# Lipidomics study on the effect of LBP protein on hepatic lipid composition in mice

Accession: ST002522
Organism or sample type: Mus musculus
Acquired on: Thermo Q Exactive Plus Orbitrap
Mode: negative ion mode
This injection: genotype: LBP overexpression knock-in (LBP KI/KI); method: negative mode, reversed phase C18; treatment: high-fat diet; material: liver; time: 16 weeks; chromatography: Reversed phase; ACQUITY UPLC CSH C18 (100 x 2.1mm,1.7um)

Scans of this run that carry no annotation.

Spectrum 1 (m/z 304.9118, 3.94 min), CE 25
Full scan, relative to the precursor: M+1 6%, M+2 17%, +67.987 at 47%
MZ           Abundance
130.982      0.01
146.959      0.17
158.977      0.03
174.954      1.00
248.921      0.01
276.918      0.02
304.912      0.04

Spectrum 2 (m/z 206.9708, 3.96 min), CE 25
MZ           Abundance
118.991      0.14
121.028      0.04
138.999      0.01
161.044      0.08
162.981      1.00
163.074      0.01
164.894      0.01
206.971      0.46

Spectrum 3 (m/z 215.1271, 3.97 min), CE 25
MZ           Abundance
215.008      1.00
215.047      0.01
215.057      0.01
215.126      0.01

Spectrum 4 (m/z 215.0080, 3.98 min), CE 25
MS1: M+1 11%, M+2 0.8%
MZ           Abundance
214.960      0.01
214.969      0.01
215.008      1.00
215.047      0.01
215.057      0.01
215.126      0.01

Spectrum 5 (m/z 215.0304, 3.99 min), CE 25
MZ           Abundance
214.959      0.01
215.008      1.00
215.047      0.01
215.057      0.01
215.126      0.01

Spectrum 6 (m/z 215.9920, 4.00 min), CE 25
MZ           Abundance
144.007      0.03
215.992      1.00

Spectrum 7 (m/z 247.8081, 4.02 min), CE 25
MZ           Abundance
179.901      0.02
247.808      1.00

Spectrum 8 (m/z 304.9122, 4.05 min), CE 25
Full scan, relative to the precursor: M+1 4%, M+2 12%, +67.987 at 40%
MZ           Abundance
126.904      0.01
130.982      0.01
146.938      0.01
146.960      0.18
158.977      0.04
174.954      1.00
208.968      0.01
248.921      0.02
276.918      0.02
304.913      0.04

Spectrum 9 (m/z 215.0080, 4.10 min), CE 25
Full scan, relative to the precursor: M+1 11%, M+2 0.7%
MZ           Abundance
214.959      0.01
214.969      0.01
215.008      1.00
215.047      0.01
215.057      0.01
215.125      0.01

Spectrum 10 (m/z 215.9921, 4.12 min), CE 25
MZ           Abundance
144.007      0.03
215.992      1.00

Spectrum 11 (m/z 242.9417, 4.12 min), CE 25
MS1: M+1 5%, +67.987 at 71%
MZ           Abundance
110.023      0.02
146.959      0.29
174.954      1.00
189.007      0.01
200.056      0.01
225.148      0.01

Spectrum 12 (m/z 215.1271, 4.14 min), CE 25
MZ           Abundance
214.959      0.01
215.008      1.00
215.047      0.01
215.057      0.01
215.126      0.01

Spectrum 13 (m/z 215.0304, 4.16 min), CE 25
MZ           Abundance
214.959      0.01
215.008      1.00
215.046      0.01
215.057      0.01
215.126      0.01

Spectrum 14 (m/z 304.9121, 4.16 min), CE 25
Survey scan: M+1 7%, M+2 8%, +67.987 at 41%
MZ           Abundance
146.938      0.01
146.959      0.19
158.976      0.04
174.954      1.00
248.921      0.02
276.919      0.01
304.912      0.04

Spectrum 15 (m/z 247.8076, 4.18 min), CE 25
MZ           Abundance
174.083      0.03
227.819      0.08
247.808      1.00

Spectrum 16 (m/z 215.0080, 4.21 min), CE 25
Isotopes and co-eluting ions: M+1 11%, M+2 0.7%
MZ           Abundance
214.959      0.01
215.008      1.00
215.047      0.01
215.057      0.01
215.126      0.01

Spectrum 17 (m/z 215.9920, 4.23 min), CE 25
MZ           Abundance
144.007      0.02
172.003      0.01
215.992      1.00

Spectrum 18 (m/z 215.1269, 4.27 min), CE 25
MZ           Abundance
214.959      0.01
214.969      0.01
215.008      1.00
215.047      0.01
215.057      0.01
215.126      0.01

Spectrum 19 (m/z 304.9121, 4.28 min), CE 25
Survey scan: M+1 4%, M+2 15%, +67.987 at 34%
MZ           Abundance
130.982      0.01
146.959      0.18
158.976      0.03
174.954      1.00
248.922      0.02
276.917      0.02
304.913      0.04

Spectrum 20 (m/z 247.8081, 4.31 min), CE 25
MZ           Abundance
111.065      0.02
227.821      0.04
247.808      1.00

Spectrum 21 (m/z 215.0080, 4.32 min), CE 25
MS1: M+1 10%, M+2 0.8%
MZ           Abundance
215.008      1.00
215.047      0.01
215.057      0.01

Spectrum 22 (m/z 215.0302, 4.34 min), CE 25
MZ           Abundance
214.958      0.01
215.008      1.00
215.047      0.01
215.056      0.01
215.125      0.01

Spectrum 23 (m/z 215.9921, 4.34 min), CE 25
MZ           Abundance
144.007      0.02
215.991      1.00

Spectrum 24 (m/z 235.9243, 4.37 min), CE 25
MZ           Abundance
87.651       0.09
87.924       0.12
103.919      0.62
106.941      0.10
123.945      0.11
131.633      0.07
146.937      0.15
168.026      1.00
190.926      0.13
227.924      0.09
227.946      0.10

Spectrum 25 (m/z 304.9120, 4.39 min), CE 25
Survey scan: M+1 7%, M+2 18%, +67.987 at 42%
MZ           Abundance
102.955      0.01
130.982      0.02
146.937      0.03
146.959      0.19
158.977      0.13
174.954      1.00
248.920      0.02
304.912      0.03

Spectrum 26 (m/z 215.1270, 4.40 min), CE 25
MZ           Abundance
214.958      0.01
215.008      1.00
215.047      0.01
215.056      0.01
215.126      0.01

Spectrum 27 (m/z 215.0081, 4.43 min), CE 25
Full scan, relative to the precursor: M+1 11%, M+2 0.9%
MZ           Abundance
214.958      0.01
215.008      1.00
215.047      0.01
215.056      0.01
215.126      0.01

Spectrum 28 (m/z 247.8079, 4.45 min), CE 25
MZ           Abundance
133.926      0.02
226.999      0.05
227.023      0.05
247.808      1.00

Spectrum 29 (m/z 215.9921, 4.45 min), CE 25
MZ           Abundance
144.007      0.03
215.992      1.00

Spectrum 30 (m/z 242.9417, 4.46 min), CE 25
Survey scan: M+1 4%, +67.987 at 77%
MZ           Abundance
110.023      0.01
146.959      0.28
174.954      1.00
200.054      0.01
225.147      0.02
227.881      0.01

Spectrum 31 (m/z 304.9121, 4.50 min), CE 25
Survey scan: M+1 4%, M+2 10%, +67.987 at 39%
MZ           Abundance
130.982      0.01
146.959      0.19
158.977      0.04
174.954      1.00
248.921      0.02
276.916      0.02
304.912      0.04

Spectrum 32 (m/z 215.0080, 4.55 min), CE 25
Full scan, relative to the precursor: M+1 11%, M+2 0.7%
MZ           Abundance
214.969      0.01
215.008      1.00
215.047      0.01
215.057      0.01
215.127      0.01

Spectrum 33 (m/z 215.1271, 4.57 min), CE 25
MZ           Abundance
214.969      0.01
215.008      1.00
215.047      0.01
215.057      0.01
215.126      0.01

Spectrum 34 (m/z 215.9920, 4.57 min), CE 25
MZ           Abundance
144.007      0.03
215.991      1.00

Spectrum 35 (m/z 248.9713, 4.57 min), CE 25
MZ           Abundance
112.984      0.52
136.908      0.02
152.916      0.01
180.910      0.29
180.971      0.01
198.920      0.02
227.886      0.01
248.971      1.00

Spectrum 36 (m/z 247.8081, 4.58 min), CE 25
MZ           Abundance
212.133      0.03
229.906      0.04
247.808      1.00

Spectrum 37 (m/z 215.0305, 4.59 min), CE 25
MZ           Abundance
214.969      0.01
215.008      1.00
215.047      0.01
215.057      0.01
215.126      0.01

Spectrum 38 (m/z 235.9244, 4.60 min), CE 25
MZ           Abundance
87.923       0.16
103.919      0.78
105.267      0.07
106.942      0.09
123.945      0.11
126.468      0.08
137.271      0.08
146.936      0.16
168.026      1.00
190.926      0.17
191.916      0.10
235.927      0.10

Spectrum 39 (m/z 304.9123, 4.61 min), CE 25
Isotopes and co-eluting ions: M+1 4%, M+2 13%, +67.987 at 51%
MZ           Abundance
130.982      0.01
146.959      0.18
158.976      0.04
174.954      1.00
248.921      0.01
276.918      0.01
304.912      0.04

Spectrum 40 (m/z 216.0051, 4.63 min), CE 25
MZ           Abundance
144.007      1.00

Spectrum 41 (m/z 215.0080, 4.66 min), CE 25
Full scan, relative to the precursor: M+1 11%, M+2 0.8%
MZ           Abundance
214.958      0.01
215.008      1.00
215.127      0.01

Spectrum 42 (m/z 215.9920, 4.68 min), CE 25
MZ           Abundance
144.007      0.02
215.992      1.00

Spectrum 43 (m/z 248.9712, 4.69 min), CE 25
MZ           Abundance
76.885       0.01
112.984      0.56
136.908      0.02
154.973      0.01
161.072      0.01
168.021      0.01
180.910      0.30
198.920      0.01
220.904      0.01
248.971      1.00

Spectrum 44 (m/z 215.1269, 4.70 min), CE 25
MZ           Abundance
214.958      0.01
215.008      1.00
215.047      0.01
215.056      0.01
215.126      0.01

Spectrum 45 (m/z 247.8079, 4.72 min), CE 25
MZ           Abundance
85.372       0.03
98.263       0.03
102.822      0.02
111.307      0.03
124.556      0.03
126.211      0.03
132.580      0.03
137.163      0.04
247.808      1.00

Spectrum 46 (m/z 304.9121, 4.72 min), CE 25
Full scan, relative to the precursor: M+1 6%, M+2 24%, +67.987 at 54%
MZ           Abundance
146.938      0.01
146.959      0.16
158.977      0.05
174.954      1.00
208.931      0.01
248.920      0.01
276.917      0.01
304.912      0.04

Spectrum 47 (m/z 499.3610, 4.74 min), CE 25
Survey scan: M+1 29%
MZ           Abundance
125.095      0.80
158.976      0.12
174.954      0.26
187.096      0.42
224.171      0.10
226.964      0.19
226.999      0.20
227.022      0.24
243.122      0.35
255.231      1.00
261.133      0.60
278.913      0.14
294.886      0.59
300.786      0.11
304.912      0.12
362.879      0.10
495.202      0.11
499.366      0.54

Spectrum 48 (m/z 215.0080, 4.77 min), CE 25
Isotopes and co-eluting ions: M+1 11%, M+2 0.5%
MZ           Abundance
214.958      0.01
215.008      1.00
215.047      0.01
215.057      0.01
215.126      0.01

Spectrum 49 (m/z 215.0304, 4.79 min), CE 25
MZ           Abundance
214.959      0.01
215.008      1.00
215.047      0.01
215.057      0.01
215.126      0.01

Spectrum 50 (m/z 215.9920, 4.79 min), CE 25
MZ           Abundance
144.007      0.02
215.991      1.00

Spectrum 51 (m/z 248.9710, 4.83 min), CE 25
MZ           Abundance
112.984      0.70
136.908      0.03
152.916      0.01
154.973      0.01
180.910      0.36
180.971      0.01
198.921      0.02
248.971      1.00

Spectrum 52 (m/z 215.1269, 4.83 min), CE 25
MZ           Abundance
214.959      0.01
215.008      1.00
215.047      0.01
215.057      0.01
215.126      0.01

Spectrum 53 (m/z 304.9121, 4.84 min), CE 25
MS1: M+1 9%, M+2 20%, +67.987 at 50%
MZ           Abundance
130.982      0.02
146.959      0.16
158.977      0.04
174.954      1.00
179.126      0.01
248.920      0.01
276.918      0.02
304.915      0.04

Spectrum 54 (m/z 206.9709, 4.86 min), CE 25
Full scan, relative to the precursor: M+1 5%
MZ           Abundance
75.001       0.01
118.991      0.15
121.028      0.02
138.999      0.01
161.044      0.06
162.981      1.00
164.894      0.02
206.971      0.44

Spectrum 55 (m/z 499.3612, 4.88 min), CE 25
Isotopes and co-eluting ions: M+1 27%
MZ           Abundance
88.103       0.10
125.095      0.84
158.977      0.18
164.926      0.12
171.788      0.10
174.955      0.33
187.096      0.44
243.123      0.42
250.897      0.16
255.231      1.00
261.133      0.52
278.911      0.12
294.885      0.66
304.913      0.19
499.363      0.54

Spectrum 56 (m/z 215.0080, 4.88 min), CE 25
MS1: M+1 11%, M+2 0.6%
MZ           Abundance
214.958      0.01
215.008      1.00
215.056      0.01
215.127      0.01

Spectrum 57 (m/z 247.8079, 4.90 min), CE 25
MZ           Abundance
178.863      0.03
179.922      0.03
181.975      0.03
247.808      1.00

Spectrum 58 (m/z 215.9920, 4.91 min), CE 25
MZ           Abundance
144.007      0.02
215.991      1.00

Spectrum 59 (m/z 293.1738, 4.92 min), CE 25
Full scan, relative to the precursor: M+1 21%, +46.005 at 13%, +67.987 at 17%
MZ           Abundance
89.023       0.41
157.010      0.24
220.145      0.18
221.153      0.73
228.742      0.13
236.104      1.00
293.176      0.75

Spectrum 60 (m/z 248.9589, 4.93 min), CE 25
MZ           Abundance
83.985       0.02
100.920      0.01
110.922      0.02
112.984      1.00
136.908      0.05
152.916      0.03
180.910      0.46
180.972      0.02
197.121      0.01
197.193      0.02
198.921      0.02
209.212      0.01
220.906      0.02
227.891      0.03

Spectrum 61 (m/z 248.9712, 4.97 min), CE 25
MZ           Abundance
112.984      0.62
136.908      0.01
180.910      0.31
198.921      0.01
222.121      0.01
248.971      1.00

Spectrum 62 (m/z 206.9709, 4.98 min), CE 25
MZ           Abundance
75.001       0.01
118.991      0.18
121.028      0.02
141.818      0.01
161.044      0.08
162.981      1.00
164.894      0.01
206.971      0.49

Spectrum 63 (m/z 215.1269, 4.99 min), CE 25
MZ           Abundance
214.958      0.01
215.008      1.00
215.126      0.01
